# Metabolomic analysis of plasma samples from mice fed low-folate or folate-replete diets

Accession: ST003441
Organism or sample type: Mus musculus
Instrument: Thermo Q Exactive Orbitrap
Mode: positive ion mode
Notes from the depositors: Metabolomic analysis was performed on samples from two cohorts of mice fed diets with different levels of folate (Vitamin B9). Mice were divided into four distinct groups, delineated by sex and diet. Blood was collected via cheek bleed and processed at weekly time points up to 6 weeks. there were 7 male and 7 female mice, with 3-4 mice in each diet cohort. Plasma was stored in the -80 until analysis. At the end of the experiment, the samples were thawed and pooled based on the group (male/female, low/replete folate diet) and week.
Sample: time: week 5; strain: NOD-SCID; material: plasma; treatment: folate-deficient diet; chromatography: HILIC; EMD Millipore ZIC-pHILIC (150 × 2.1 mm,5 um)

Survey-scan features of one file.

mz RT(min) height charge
413.164 13.65 6.5e4 -
505.257 13.65 6.4e4 -
148.110 13.67 2.4e5 -
147.107 13.67 1.7e5 -
90.094 13.67 1.1e5 -
185.069 13.67 1.1e5 -
131.083 13.67 9.6e4 -
353.147 13.67 7.2e4 -
130.093 13.67 7.1e4 -
102.091 13.67 6.4e4 -
199.091 13.69 1.0e5 -
402.164 13.69 9.6e4 -
147.160 13.69 8.6e4 -
136.100 13.69 8.4e4 -
177.109 13.71 1.5e5 -
781.960 13.71 1.3e5 -
363.046 13.71 8.9e4 -
251.135 13.73 1.3e5 -
207.051 13.73 1.2e5 -
267.112 13.73 7.7e4 -
130.082 13.75 1.1e5 -
249.067 13.75 9.1e4 -
209.075 13.79 1.6e5 -
231.069 13.81 1.6e5 -
226.180 13.89 7.7e4 -
405.199 13.89 6.8e4 -
803.231 13.91 2.9e5 -
853.431 13.94 3.1e5 -
910.394 13.94 2.6e5 -
803.172 13.94 2.0e5 -
803.466 13.94 1.8e5 -
758.773 13.94 1.4e5 -
910.592 13.94 1.4e5 -
974.993 13.94 1.2e5 -
910.261 13.96 2.6e5 -
853.306 13.96 2.1e5 -
975.277 13.96 1.9e5 -
175.108 13.96 1.6e5 -
910.660 13.96 1.1e5 -
853.493 13.98 3.7e5 -
910.528 13.98 2.9e5 -
853.617 14.00 2.9e5 -
803.290 14.00 2.4e5 -
975.349 14.00 2.0e5 -
803.582 14.00 1.5e5 -
758.662 14.00 1.2e5 -
758.715 14.00 7.8e4 -
462.146 14.00 7.5e4 -
189.113 14.00 7.3e4 -
164.930 14.00 6.1e4 -
175.109 14.02 3.6e5 -
803.407 14.02 2.9e5 -
910.462 14.02 2.4e5 -
803.525 14.02 1.9e5 -
980.992 14.02 1.4e5 -
212.087 14.02 1.2e5 -
853.556 14.04 2.3e5 -
803.348 14.04 2.2e5 -
976.774 14.04 8.7e4 -
853.369 14.06 2.6e5 -
910.327 14.06 2.4e5 -
918.264 14.06 1.5e5 -
915.660 14.06 1.0e5 -
975.134 14.08 2.1e5 -
975.492 14.08 1.7e5 -
159.096 14.08 9.8e4 -
175.113 14.10 5.0e5 -
175.132 14.10 1.4e5 -
254.092 14.10 6.8e4 -
910.194 14.12 2.9e5 -
975.419 14.12 1.8e5 -
157.108 14.12 1.8e5 -
213.075 14.12 1.3e5 -
184.130 14.12 1.3e5 -
138.105 14.12 1.0e5 -
180.074 14.12 7.7e4 -
447.346 14.12 6.7e4 -
219.083 14.14 6.7e5 -
70.065 14.14 3.0e5 -
371.212 14.14 2.6e5 -
238.115 14.14 2.1e5 -
179.090 14.14 1.9e5 -
235.057 14.14 1.3e5 -
909.990 14.14 1.3e5 -
396.214 14.14 7.7e4 -
116.071 14.16 4.4e5 -
910.127 14.16 1.7e5 -
237.081 14.16 1.2e5 -
393.194 14.16 1.2e5 -
386.206 14.18 6.3e5 1
219.109 14.18 9.6e4 -
229.091 14.18 9.3e4 -
184.124 14.20 4.7e5 -
853.430 14.20 2.0e5 -
207.109 14.20 2.0e5 -
910.393 14.20 1.4e5 -
175.059 14.22 2.3e5 -
167.104 14.22 1.2e5 -
259.075 14.22 1.0e5 -
175.104 14.22 8.7e4 -
